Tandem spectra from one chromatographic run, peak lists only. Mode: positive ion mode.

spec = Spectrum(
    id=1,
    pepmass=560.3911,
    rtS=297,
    data=[(171.138, 100.00), (558.385, 55.22), (541.358, 26.00), (172.141, 11.02), (133.086, 6.18), (542.363, 6.08), (89.060, 4.79), (177.112, 3.45), (560.388, 3.16), (303.216, 1.64), (221.139, 1.38), (543.362, 1.37), (215.164, 1.12)]
)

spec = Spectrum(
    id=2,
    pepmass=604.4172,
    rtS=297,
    data=[(171.138, 100.00), (602.411, 49.32), (585.384, 14.26), (172.141, 11.89), (133.085, 6.15), (89.060, 6.00), (586.388, 4.00), (604.418, 3.33), (177.113, 2.24), (587.389, 1.07)]
)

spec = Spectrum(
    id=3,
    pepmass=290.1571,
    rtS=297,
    data=[(290.158, 100.00), (251.076, 13.61), (189.042, 13.09), (207.054, 12.74), (196.082, 10.12), (171.136, 9.60), (153.127, 8.55), (277.097, 8.37), (116.070, 8.20), (163.027, 7.15), (174.073, 6.98), (154.138, 6.81), (211.223, 5.76), (233.073, 5.76), (243.250, 5.58), (205.127, 5.41), (278.071, 5.41), (146.108, 5.24), (122.082, 5.06), (288.269, 4.89), (124.087, 4.36), (242.247, 4.36)]
)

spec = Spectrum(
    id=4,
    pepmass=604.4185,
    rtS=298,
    data=[(171.138, 100.00), (602.411, 48.80), (585.385, 15.76), (172.141, 12.61), (89.060, 6.00), (133.085, 5.67), (586.389, 4.95), (604.414, 3.54), (177.113, 3.26), (587.388, 1.08), (215.164, 1.04)]
)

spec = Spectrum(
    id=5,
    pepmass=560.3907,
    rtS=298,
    data=[(171.138, 100.00), (558.385, 38.06), (541.359, 19.13), (172.142, 9.77), (133.086, 5.28), (89.060, 4.82), (542.362, 4.08), (560.388, 2.22), (177.111, 2.14), (303.215, 1.07)]
)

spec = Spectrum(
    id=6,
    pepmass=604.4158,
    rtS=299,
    data=[(171.138, 100.00), (602.412, 51.66), (585.384, 15.41), (172.141, 11.00), (89.059, 7.40), (133.086, 6.07), (586.390, 4.33), (604.418, 3.04), (177.111, 2.18), (127.111, 1.28), (303.216, 1.15)]
)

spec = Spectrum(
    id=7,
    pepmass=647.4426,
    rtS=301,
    data=[(171.138, 100.00), (647.443, 18.16), (629.412, 10.91), (133.086, 9.70), (172.140, 9.00), (89.060, 7.08), (630.418, 4.14), (177.110, 3.58), (215.164, 1.53), (645.419, 1.47), (173.143, 1.19), (303.220, 1.14)]
)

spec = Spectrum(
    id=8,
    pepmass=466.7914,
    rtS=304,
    data=[(171.137, 100.00), (89.060, 22.02), (458.265, 9.72), (409.158, 8.94), (407.207, 8.55), (465.247, 7.25), (172.141, 6.60), (243.151, 6.60), (155.087, 6.48), (391.142, 6.48), (133.085, 6.35), (373.125, 6.35), (276.999, 5.70), (258.992, 5.44), (263.261, 5.31), (414.156, 5.31), (135.119, 4.92), (298.158, 4.79), (408.206, 4.79), (358.749, 4.53), (416.161, 4.40), (447.282, 4.40)]
)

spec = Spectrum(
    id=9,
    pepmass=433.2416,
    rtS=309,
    data=[(119.085, 100.00), (135.080, 37.55), (415.210, 34.72), (281.138, 17.46), (416.219, 16.22), (405.161, 7.71), (136.083, 7.03), (147.065, 5.64), (423.175, 5.34), (129.055, 5.24), (120.087, 5.14), (406.167, 3.81), (111.045, 3.51), (120.072, 3.31), (133.068, 3.31), (121.096, 3.16), (282.139, 3.12), (387.148, 2.87), (107.080, 2.28), (91.052, 2.18), (127.038, 2.18), (407.163, 2.18)]
)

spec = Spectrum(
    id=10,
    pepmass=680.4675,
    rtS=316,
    data=[(680.464, 100.00), (335.171, 11.80), (405.162, 10.22), (133.087, 9.36), (131.082, 9.06), (637.311, 7.19), (89.059, 6.05), (337.166, 5.76), (367.186, 5.76), (434.197, 5.47), (112.042, 5.04), (119.085, 5.04), (275.204, 5.04), (296.679, 5.04), (563.374, 5.04), (642.422, 5.04), (200.155, 4.89), (111.115, 4.75), (371.688, 4.75), (557.297, 4.75), (357.146, 4.60), (340.680, 4.46)]
)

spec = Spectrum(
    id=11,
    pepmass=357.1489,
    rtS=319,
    data=[(357.146, 100.00), (183.070, 8.11), (217.095, 7.68), (318.210, 7.46), (251.232, 7.24), (251.157, 7.02), (175.151, 6.58), (133.052, 6.14), (321.116, 6.14), (215.147, 5.92), (290.975, 5.92), (337.229, 5.70), (338.270, 5.70), (249.185, 5.48), (221.157, 5.26), (135.112, 5.04), (152.043, 5.04), (315.176, 4.82), (177.159, 4.61), (147.115, 4.39), (334.199, 4.17)]
)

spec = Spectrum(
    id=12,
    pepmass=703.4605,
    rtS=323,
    data=[(373.275, 100.00), (355.259, 77.69), (357.278, 64.70), (356.265, 55.91), (89.062, 44.92), (374.282, 39.55), (171.139, 35.60), (337.253, 34.18), (215.180, 25.98), (423.174, 25.15), (214.167, 22.03), (374.253, 21.47), (357.146, 19.21), (247.165, 16.66), (185.131, 15.26), (405.160, 15.26), (358.281, 14.69), (375.281, 12.99), (699.347, 12.99), (135.116, 12.43), (439.432, 12.15), (338.259, 11.87)]
)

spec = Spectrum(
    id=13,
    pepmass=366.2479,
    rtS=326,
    data=[(171.138, 100.00), (345.208, 18.12), (171.099, 8.30), (328.030, 7.73), (185.027, 7.17), (227.077, 6.79), (227.207, 6.79), (163.157, 6.60), (277.008, 6.04), (343.171, 6.04), (306.173, 5.85), (172.140, 5.66), (224.099, 5.47), (139.074, 5.09), (327.199, 5.09), (125.094, 4.90), (124.075, 4.72), (152.070, 4.72), (213.056, 4.34), (322.237, 4.15), (173.139, 3.96), (321.230, 3.96)]
)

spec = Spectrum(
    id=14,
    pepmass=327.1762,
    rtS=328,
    data=[(327.178, 100.00), (189.153, 14.00), (171.015, 12.71), (283.018, 12.38), (195.012, 11.08), (185.024, 10.42), (91.054, 9.77), (133.080, 9.77), (85.060, 9.45), (282.905, 9.45), (287.016, 8.80), (208.150, 8.47), (131.087, 8.14), (138.999, 8.14), (269.176, 8.14), (187.056, 7.82), (233.129, 7.82), (171.097, 7.49), (311.243, 7.49), (87.027, 7.17), (299.164, 6.84), (145.071, 6.19)]
)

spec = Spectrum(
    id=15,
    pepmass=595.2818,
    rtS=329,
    data=[(595.274, 100.00), (171.136, 16.43), (535.248, 15.71), (177.109, 14.76), (475.224, 13.81), (237.144, 13.57), (199.135, 11.19), (227.200, 10.00), (573.359, 10.00), (477.277, 9.76), (536.251, 9.76), (183.116, 9.28), (372.747, 9.05), (538.256, 8.81), (83.086, 8.57), (117.062, 8.57), (120.088, 8.57), (417.221, 8.57), (95.086, 8.33), (163.119, 8.33), (375.740, 8.33), (585.331, 8.33)]
)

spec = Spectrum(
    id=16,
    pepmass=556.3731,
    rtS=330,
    data=[(171.137, 100.00), (556.370, 38.65), (131.083, 18.51), (87.042, 18.26), (379.252, 13.59), (199.169, 12.18), (554.258, 11.71), (133.100, 10.54), (499.301, 10.54), (319.123, 9.60), (553.259, 9.13), (435.229, 8.90), (130.067, 8.43), (155.089, 8.43), (95.087, 8.20), (484.997, 8.20), (333.189, 7.97), (283.173, 7.73), (221.139, 7.50), (462.335, 7.50), (472.514, 7.50), (495.264, 7.50)]
)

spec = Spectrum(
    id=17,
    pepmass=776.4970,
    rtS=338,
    data=[(199.169, 100.00), (776.497, 42.41), (419.181, 29.32), (437.184, 17.50), (133.087, 16.66), (199.145, 14.56), (401.158, 13.71), (89.059, 12.87), (420.172, 12.24), (693.464, 11.60), (694.482, 9.92), (727.355, 9.70), (365.154, 8.86), (745.365, 8.86), (692.853, 8.65), (83.083, 8.44), (276.031, 8.44), (728.362, 8.23), (729.356, 8.23), (200.177, 8.01), (745.002, 7.81), (759.465, 7.81)]
)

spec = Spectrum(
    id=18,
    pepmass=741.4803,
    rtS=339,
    data=[(649.451, 100.00), (199.168, 53.22), (644.500, 51.37), (738.436, 43.82), (89.060, 31.67), (645.489, 27.44), (739.442, 24.50), (177.105, 13.26), (737.422, 13.07), (650.459, 11.97), (200.173, 10.31), (227.203, 9.39), (133.090, 8.65), (175.089, 8.47), (221.137, 7.92), (627.479, 7.92), (156.096, 7.73), (737.521, 7.55), (739.291, 7.37), (99.114, 7.00), (245.117, 6.81), (646.506, 6.81)]
)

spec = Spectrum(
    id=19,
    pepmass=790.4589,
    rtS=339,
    data=[(693.475, 100.00), (694.481, 30.32), (199.168, 22.58), (695.485, 12.92), (689.516, 9.53), (743.340, 4.93), (200.172, 4.74), (773.431, 4.11), (89.059, 3.53), (749.334, 3.48), (772.455, 3.24), (437.185, 3.00), (690.519, 3.00), (175.097, 2.71), (85.100, 2.61), (177.110, 2.56), (675.460, 2.47), (247.201, 2.37), (312.214, 2.27), (726.327, 2.27), (419.165, 2.13), (729.314, 2.08)]
)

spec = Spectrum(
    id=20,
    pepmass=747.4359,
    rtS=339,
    data=[(649.449, 100.00), (199.169, 33.13), (650.451, 32.30), (745.368, 7.24), (651.470, 6.94), (745.499, 6.90), (133.084, 6.46), (89.060, 6.33), (669.349, 4.81), (200.173, 4.77), (671.495, 4.73), (691.320, 3.30), (225.169, 3.25), (727.378, 3.12), (419.171, 2.99), (167.081, 2.56), (87.045, 2.43), (729.401, 2.38), (239.178, 2.30), (646.498, 2.17), (670.310, 2.13), (745.445, 2.13)]
)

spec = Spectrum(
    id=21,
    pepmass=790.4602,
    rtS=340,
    data=[(693.477, 100.00), (694.480, 34.25), (199.169, 11.30), (695.481, 9.93), (689.523, 8.12), (715.528, 4.79), (89.058, 4.54), (133.086, 4.17), (688.544, 2.62), (690.523, 2.52), (745.353, 2.27), (221.137, 2.24), (177.113, 2.18), (243.131, 1.99), (691.516, 1.90), (175.096, 1.84), (731.341, 1.65), (419.171, 1.59), (719.316, 1.56), (694.756, 1.46), (709.447, 1.31), (335.850, 1.28)]
)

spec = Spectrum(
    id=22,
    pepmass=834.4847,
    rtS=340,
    data=[(737.504, 100.00), (738.509, 45.21), (739.511, 10.38), (733.553, 5.73), (177.113, 4.39), (199.171, 4.20), (759.539, 3.12), (159.109, 2.42), (87.043, 2.19), (732.543, 2.08), (740.501, 1.93), (718.744, 1.79), (89.059, 1.75), (735.583, 1.75), (717.055, 1.71), (739.789, 1.64), (147.086, 1.60), (147.117, 1.60), (738.371, 1.60), (734.528, 1.56), (741.740, 1.52), (277.094, 1.49)]
)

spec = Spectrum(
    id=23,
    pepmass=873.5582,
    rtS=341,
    data=[(781.528, 100.00), (776.575, 71.88), (777.573, 35.55), (782.536, 19.23), (89.059, 13.33), (133.083, 11.79), (177.115, 7.53), (221.134, 7.43), (301.271, 6.44), (164.102, 5.62), (277.197, 5.44), (90.064, 5.26), (776.465, 5.08), (257.244, 4.99), (778.576, 4.81), (760.539, 4.62), (704.419, 4.26), (144.111, 4.17), (155.086, 4.17), (169.195, 3.90), (117.080, 3.81), (422.181, 3.72)]
)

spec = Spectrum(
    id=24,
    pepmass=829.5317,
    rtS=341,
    data=[(737.501, 100.00), (732.548, 61.72), (733.543, 34.42), (133.086, 15.03), (177.112, 13.15), (89.059, 12.89), (738.509, 12.47), (734.547, 9.14), (301.271, 8.03), (827.400, 7.26), (715.532, 5.72), (733.474, 5.64), (167.082, 4.78), (257.247, 4.78), (117.093, 4.27), (213.218, 4.27), (826.485, 4.18), (279.076, 4.01), (766.353, 4.01), (826.559, 4.01), (265.164, 3.84), (812.470, 3.84)]
)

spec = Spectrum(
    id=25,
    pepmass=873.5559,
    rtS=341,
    data=[(776.572, 100.00), (781.531, 98.97), (777.574, 45.92), (133.085, 30.05), (782.529, 23.80), (759.552, 12.85), (89.059, 11.06), (177.108, 10.28), (87.042, 7.93), (781.420, 7.60), (778.589, 7.15), (397.249, 6.82), (117.090, 6.03), (169.199, 5.70), (193.100, 5.70), (715.527, 5.47), (871.544, 5.47), (85.100, 5.36), (395.259, 5.36), (701.872, 5.36), (846.827, 5.25), (870.421, 5.25)]
)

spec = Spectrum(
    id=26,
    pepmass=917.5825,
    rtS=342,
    data=[(825.556, 100.00), (820.601, 84.91), (821.602, 33.69), (826.569, 18.54), (133.086, 18.38), (822.601, 14.38), (177.115, 7.62), (803.573, 6.38), (820.537, 5.85), (89.059, 5.77), (257.252, 4.31), (195.128, 4.08), (405.308, 4.00), (353.218, 3.85), (547.334, 3.77), (441.278, 3.54), (207.901, 3.38), (727.431, 3.31), (164.160, 3.08), (840.433, 3.08), (565.954, 3.00), (789.987, 3.00)]
)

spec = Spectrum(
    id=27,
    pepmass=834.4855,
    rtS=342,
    data=[(737.501, 100.00), (738.505, 36.13), (739.507, 7.42), (133.085, 5.58), (733.542, 4.26), (177.109, 3.85), (734.552, 3.11), (759.551, 3.11), (789.238, 2.82), (463.255, 2.70), (732.558, 2.70), (115.101, 2.59), (462.042, 2.42), (737.333, 2.42), (719.364, 2.30), (83.049, 2.24), (143.070, 2.24), (740.522, 2.24), (124.078, 2.19), (418.418, 2.19), (761.615, 2.19), (599.305, 2.13)]
)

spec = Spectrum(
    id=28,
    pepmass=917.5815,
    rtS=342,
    data=[(820.595, 100.00), (825.553, 92.97), (821.601, 43.82), (133.084, 21.66), (822.606, 17.21), (826.564, 16.28), (823.609, 14.03), (914.458, 7.84), (820.533, 7.32), (759.530, 7.01), (257.248, 6.91), (169.192, 6.70), (207.056, 6.19), (821.523, 5.77), (803.572, 5.57), (790.006, 5.05), (177.110, 4.95), (247.206, 4.64), (123.117, 4.53), (258.245, 4.43), (678.275, 4.43), (221.136, 4.33)]
)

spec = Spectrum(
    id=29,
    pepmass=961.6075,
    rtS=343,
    data=[(869.578, 100.00), (864.628, 75.63), (865.624, 37.16), (870.583, 28.64), (257.243, 15.50), (133.085, 14.67), (89.059, 14.09), (866.617, 9.23), (944.579, 8.52), (177.112, 6.98), (353.218, 6.15), (169.197, 6.04), (867.642, 5.80), (847.613, 5.68), (301.266, 4.97), (419.221, 4.85), (469.287, 4.85), (322.053, 4.73), (117.088, 4.26), (191.101, 4.26), (869.482, 4.26), (171.078, 4.14)]
)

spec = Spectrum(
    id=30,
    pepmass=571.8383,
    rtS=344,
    data=[(531.861, 100.00), (534.338, 91.99), (520.871, 73.14), (89.061, 64.50), (133.085, 59.86), (532.358, 37.35), (177.110, 36.72), (523.343, 35.18), (523.856, 30.57), (529.386, 30.25), (535.340, 27.15), (175.148, 17.90), (495.379, 16.66), (333.180, 16.36), (529.891, 16.05), (221.134, 15.73), (439.257, 15.12), (135.115, 14.50), (159.118, 14.50), (259.208, 14.50), (201.159, 14.20), (275.189, 13.57)]
)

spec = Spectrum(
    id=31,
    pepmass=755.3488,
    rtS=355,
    data=[(752.393, 100.00), (755.349, 89.26), (751.387, 81.40), (753.382, 67.72), (695.322, 53.03), (753.494, 33.15), (631.440, 23.97), (635.307, 20.17), (297.245, 19.18), (133.088, 17.91), (145.102, 15.37), (671.486, 13.40), (183.117, 12.70), (707.969, 12.13), (119.087, 11.99), (672.480, 11.00), (633.313, 10.72), (515.265, 10.16), (253.193, 9.73), (197.131, 9.45), (573.287, 9.17), (121.102, 9.03)]
)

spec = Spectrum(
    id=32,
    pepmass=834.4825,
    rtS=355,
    data=[(737.502, 100.00), (738.506, 40.70), (739.510, 8.77), (733.545, 5.45), (734.563, 4.27), (737.380, 3.82), (740.512, 3.60), (133.085, 3.12), (719.505, 3.03), (737.410, 2.50), (817.446, 2.50), (732.541, 2.44), (177.107, 2.28), (89.059, 2.25), (831.537, 1.94), (337.255, 1.88), (339.233, 1.83), (737.159, 1.72), (818.465, 1.72), (245.211, 1.63), (181.099, 1.52), (199.126, 1.52)]
)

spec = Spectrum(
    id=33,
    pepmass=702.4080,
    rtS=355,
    data=[(605.424, 100.00), (606.429, 36.21), (133.085, 9.88), (89.059, 7.07), (607.426, 5.79), (177.111, 4.52), (587.405, 3.71), (124.080, 3.48), (251.082, 3.24), (627.329, 3.05), (363.194, 2.82), (699.347, 2.74), (195.105, 2.28), (621.405, 2.28), (451.216, 2.24), (700.483, 2.24), (411.263, 2.08), (605.339, 2.01), (484.261, 1.85), (627.463, 1.85), (699.044, 1.85), (269.209, 1.78)]
)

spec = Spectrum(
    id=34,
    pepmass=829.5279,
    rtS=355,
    data=[(737.503, 100.00), (732.549, 57.28), (738.501, 23.72), (177.113, 17.13), (733.556, 13.37), (89.059, 8.93), (133.085, 7.11), (233.188, 5.97), (301.272, 5.46), (412.261, 5.00), (734.549, 4.55), (265.162, 4.32), (737.419, 4.32), (213.221, 4.21), (169.098, 3.64), (716.540, 3.64), (85.101, 3.47), (327.200, 3.47), (732.448, 3.02), (733.492, 3.02), (715.500, 2.96), (257.244, 2.90)]
)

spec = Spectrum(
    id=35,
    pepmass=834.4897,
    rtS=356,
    data=[(737.504, 100.00), (738.505, 33.57), (739.509, 9.82), (733.554, 4.65), (759.549, 3.21), (133.084, 2.99), (89.060, 2.96), (719.494, 2.53), (737.382, 2.36), (771.383, 1.76), (732.556, 1.71), (740.516, 1.57), (734.554, 1.33), (817.454, 1.25), (697.376, 1.13), (177.117, 1.11), (453.200, 1.09)]
)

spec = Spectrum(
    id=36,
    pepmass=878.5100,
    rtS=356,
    data=[(781.530, 100.00), (782.531, 46.88), (783.532, 8.81), (778.585, 7.18), (777.579, 6.64), (133.085, 5.83), (784.538, 3.46), (861.484, 2.82), (782.447, 2.67), (763.527, 2.64), (89.059, 2.30), (803.576, 1.85), (779.591, 1.60), (783.664, 1.49), (489.307, 1.45), (780.587, 1.36), (233.068, 1.15), (780.513, 1.13), (781.375, 1.06), (304.670, 1.04), (782.297, 1.02)]
)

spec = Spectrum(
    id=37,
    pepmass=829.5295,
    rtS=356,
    data=[(737.502, 100.00), (732.551, 53.66), (733.546, 32.62), (738.499, 13.65), (715.525, 10.26), (89.060, 8.22), (257.247, 7.21), (133.088, 7.18), (177.113, 5.88), (301.273, 5.80), (734.554, 5.67), (221.139, 4.46), (309.189, 3.09), (826.543, 2.63), (825.547, 2.59), (117.089, 2.42), (397.236, 2.38), (715.467, 2.29), (813.528, 2.17), (124.991, 2.13), (209.128, 2.13), (759.201, 2.13)]
)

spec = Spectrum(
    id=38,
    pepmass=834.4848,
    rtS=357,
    data=[(737.503, 100.00), (738.509, 38.40), (739.507, 10.82), (733.544, 7.70), (133.089, 4.50), (719.498, 2.87), (740.513, 2.81), (734.552, 2.51), (732.548, 2.07), (89.061, 1.72), (759.542, 1.66), (759.377, 1.58), (177.108, 1.13)]
)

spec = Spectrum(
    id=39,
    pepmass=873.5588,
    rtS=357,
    data=[(781.530, 100.00), (776.572, 59.03), (777.577, 22.29), (782.530, 17.50), (177.112, 9.93), (133.085, 9.22), (89.060, 7.60), (257.246, 7.32), (759.553, 6.61), (778.583, 5.40), (169.195, 4.69), (869.444, 3.01), (301.271, 2.92), (345.295, 2.51), (265.163, 2.36), (856.510, 2.33), (857.534, 2.11), (309.186, 1.99), (861.470, 1.83), (760.542, 1.74), (781.326, 1.68), (178.111, 1.64)]
)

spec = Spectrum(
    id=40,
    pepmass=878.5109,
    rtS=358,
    data=[(781.529, 100.00), (782.535, 41.46), (783.538, 8.69), (778.582, 5.92), (777.580, 4.74), (133.085, 2.73), (779.589, 2.47), (776.570, 2.42), (177.114, 2.18), (784.537, 2.10), (178.118, 1.96), (862.508, 1.77), (861.473, 1.72), (763.535, 1.71), (257.244, 1.64), (803.577, 1.40), (760.552, 1.38), (781.389, 1.19), (782.404, 1.19), (780.480, 1.18), (519.776, 1.16), (798.507, 1.14)]
)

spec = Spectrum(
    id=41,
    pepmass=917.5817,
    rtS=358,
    data=[(825.555, 100.00), (820.602, 79.30), (821.604, 33.64), (133.086, 16.21), (826.560, 16.09), (177.111, 8.96), (89.058, 8.55), (822.608, 6.40), (823.609, 5.62), (900.575, 4.89), (803.574, 4.32), (169.193, 4.11), (301.276, 3.79), (914.528, 3.59), (841.542, 3.42), (827.551, 3.38), (131.073, 3.05), (901.557, 2.97), (857.413, 2.77), (820.482, 2.65), (265.166, 2.57), (90.062, 2.44)]
)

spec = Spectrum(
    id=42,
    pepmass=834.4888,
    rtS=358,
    data=[(737.501, 100.00), (738.505, 34.99), (739.508, 12.60), (733.550, 8.48), (133.088, 3.72), (759.547, 2.92), (734.552, 2.48), (719.491, 2.36), (740.507, 1.89), (817.459, 1.89), (738.425, 1.86), (89.059, 1.82), (475.235, 1.72), (279.206, 1.68), (177.114, 1.65), (199.173, 1.65), (339.232, 1.56), (759.370, 1.53), (732.556, 1.39), (735.522, 1.35), (399.248, 1.29), (738.318, 1.27)]
)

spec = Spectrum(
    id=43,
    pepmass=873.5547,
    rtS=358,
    data=[(781.529, 100.00), (776.573, 72.75), (777.577, 27.78), (782.530, 16.53), (133.085, 14.86), (177.112, 12.76), (778.589, 10.39), (257.246, 7.28), (759.543, 6.84), (89.061, 6.75), (213.225, 5.39), (779.578, 4.52), (169.192, 4.39), (760.562, 4.08), (117.091, 3.24), (221.137, 3.20), (783.541, 3.20), (265.164, 2.59), (311.205, 2.50), (869.561, 2.24), (205.142, 2.02), (870.437, 1.97)]
)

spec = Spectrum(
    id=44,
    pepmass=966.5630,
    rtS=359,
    data=[(869.582, 100.00), (870.583, 45.63), (871.589, 12.68), (865.627, 9.65), (866.643, 5.67), (177.111, 4.94), (133.085, 4.61), (872.581, 4.18), (848.606, 2.61), (851.565, 2.38), (864.616, 2.28), (869.842, 1.92), (949.540, 1.82), (265.161, 1.70), (87.042, 1.37), (867.640, 1.37), (869.253, 1.37), (869.458, 1.37), (611.305, 1.34), (117.094, 1.27), (134.089, 1.24), (891.628, 1.22)]
)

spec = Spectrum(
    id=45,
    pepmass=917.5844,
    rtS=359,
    data=[(825.559, 100.00), (820.602, 68.85), (821.607, 35.35), (826.559, 24.73), (133.084, 11.77), (89.059, 11.19), (803.571, 11.05), (822.614, 8.50), (177.110, 7.50), (577.140, 6.10), (221.136, 4.66), (169.190, 3.99), (804.571, 3.89), (85.103, 3.46), (635.382, 3.17), (301.278, 3.12), (825.427, 3.07), (914.434, 3.03), (820.483, 2.93), (131.068, 2.79), (257.248, 2.79), (512.834, 2.69)]
)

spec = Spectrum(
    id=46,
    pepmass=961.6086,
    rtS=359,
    data=[(869.582, 100.00), (864.623, 75.83), (870.585, 35.55), (865.638, 33.54), (133.086, 17.08), (177.113, 14.88), (866.624, 12.51), (89.061, 12.34), (847.593, 8.99), (257.252, 5.89), (944.574, 5.41), (265.161, 4.86), (221.139, 4.50), (213.225, 4.19), (871.589, 3.77), (949.545, 3.70), (880.820, 3.46), (867.632, 3.34), (869.415, 3.10), (309.177, 2.80), (607.006, 2.80), (869.480, 2.67)]
)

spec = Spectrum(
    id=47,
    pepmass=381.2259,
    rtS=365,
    data=[(381.227, 100.00), (321.199, 40.94), (322.200, 11.74), (261.181, 10.91), (359.225, 9.06), (235.203, 7.39), (379.326, 7.39), (123.114, 7.05), (135.122, 6.38), (177.167, 6.04), (317.186, 5.54), (341.204, 5.54), (342.237, 5.20), (331.180, 5.03), (213.174, 4.70), (245.140, 4.70), (255.040, 4.70), (95.083, 4.53), (187.143, 4.53), (322.162, 4.53), (360.241, 4.36), (320.228, 4.19)]
)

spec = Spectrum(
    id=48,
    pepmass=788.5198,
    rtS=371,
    data=[(227.200, 100.00), (788.520, 15.95), (228.203, 13.00), (133.086, 11.87), (89.059, 11.59), (177.112, 5.60), (773.523, 3.67), (247.206, 3.04), (291.230, 2.91), (780.507, 1.55), (131.069, 1.52), (221.139, 1.42), (271.226, 1.29), (175.096, 1.26), (121.066, 1.25), (87.044, 1.24), (178.117, 1.10), (407.203, 1.08), (774.526, 1.03), (147.080, 1.03)]
)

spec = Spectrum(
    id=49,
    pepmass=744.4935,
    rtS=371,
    data=[(227.200, 100.00), (744.494, 28.81), (133.085, 22.09), (228.203, 14.49), (89.059, 12.99), (177.112, 9.19), (291.232, 6.55), (247.206, 5.85), (736.480, 4.77), (735.985, 4.69), (121.065, 4.30), (729.500, 3.23), (451.226, 2.49), (407.203, 2.45), (221.139, 2.44), (736.981, 2.42), (87.044, 2.33), (144.075, 2.29), (738.451, 2.07), (131.070, 2.05), (85.101, 1.83), (248.210, 1.76)]
)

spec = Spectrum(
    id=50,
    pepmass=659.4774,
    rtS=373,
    data=[(227.200, 100.00), (659.477, 16.94), (228.204, 14.94), (641.447, 9.84), (133.086, 6.91), (89.060, 5.68), (642.451, 3.73), (177.111, 2.84), (229.206, 1.38), (221.138, 1.08)]
)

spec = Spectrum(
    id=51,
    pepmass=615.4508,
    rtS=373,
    data=[(227.200, 100.00), (228.204, 14.79), (615.451, 12.04), (597.422, 11.25), (133.086, 5.06), (89.060, 4.65), (598.425, 4.01), (177.113, 2.15), (229.208, 1.25), (221.139, 1.01)]
)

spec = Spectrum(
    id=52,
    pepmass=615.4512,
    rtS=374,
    data=[(227.200, 100.00), (615.451, 18.49), (597.422, 16.67), (228.204, 14.60), (133.086, 6.09), (598.424, 5.99), (89.060, 4.84), (177.112, 2.82), (229.206, 1.35), (221.139, 1.07), (599.427, 1.07), (359.278, 1.04)]
)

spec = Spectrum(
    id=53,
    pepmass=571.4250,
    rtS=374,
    data=[(227.200, 100.00), (228.204, 15.81), (553.396, 13.45), (571.424, 8.68), (133.085, 4.93), (554.399, 4.41), (89.060, 3.55), (177.112, 2.11), (229.207, 1.37)]
)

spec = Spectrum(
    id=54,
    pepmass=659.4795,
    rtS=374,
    data=[(227.200, 100.00), (659.477, 17.25), (228.204, 15.31), (641.448, 10.59), (133.086, 6.22), (89.060, 5.29), (642.453, 4.01), (177.112, 2.57), (229.207, 1.25)]
)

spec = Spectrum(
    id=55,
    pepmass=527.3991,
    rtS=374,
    data=[(227.201, 100.00), (228.204, 15.30), (509.368, 12.18), (527.398, 4.64), (133.085, 4.55), (510.373, 3.74), (89.060, 3.31), (177.112, 1.93), (229.205, 1.56)]
)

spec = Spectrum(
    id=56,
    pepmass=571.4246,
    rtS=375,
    data=[(227.200, 100.00), (553.395, 19.37), (228.204, 14.67), (571.425, 12.83), (554.398, 6.01), (89.060, 4.03), (133.086, 3.98), (177.112, 2.48), (229.205, 1.36), (555.402, 1.24), (359.281, 1.15), (221.137, 1.02)]
)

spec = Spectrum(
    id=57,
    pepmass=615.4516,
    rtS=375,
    data=[(227.201, 100.00), (228.204, 14.56), (615.452, 13.46), (597.422, 12.44), (133.086, 5.13), (89.060, 4.39), (598.426, 4.09), (177.112, 1.89), (229.207, 1.55)]
)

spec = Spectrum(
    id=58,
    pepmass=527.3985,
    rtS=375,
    data=[(227.200, 100.00), (509.369, 15.03), (228.204, 14.76), (527.398, 4.89), (510.374, 4.88), (133.085, 3.69), (89.060, 3.30), (229.207, 1.54), (177.112, 1.29), (511.375, 1.06)]
)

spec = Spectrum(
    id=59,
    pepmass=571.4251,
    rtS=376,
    data=[(227.200, 100.00), (553.396, 21.30), (228.204, 14.03), (571.425, 13.68), (554.399, 7.28), (133.086, 4.82), (89.060, 3.40), (177.112, 2.41), (229.207, 1.58), (359.279, 1.22), (555.402, 1.08)]
)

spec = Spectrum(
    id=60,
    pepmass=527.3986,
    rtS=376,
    data=[(227.200, 100.00), (228.204, 15.91), (509.369, 14.28), (527.398, 4.91), (510.373, 4.21), (133.086, 2.90), (89.060, 2.87), (177.112, 1.61), (229.207, 1.58)]
)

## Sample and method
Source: Homo sapiens
Instrument: maXis impact HD
Material: stool (fecal swab)
Method: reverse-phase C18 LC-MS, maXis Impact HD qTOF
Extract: 90% ethanol-water
Data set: American Gut Phase 1 - Metabolomics
Repository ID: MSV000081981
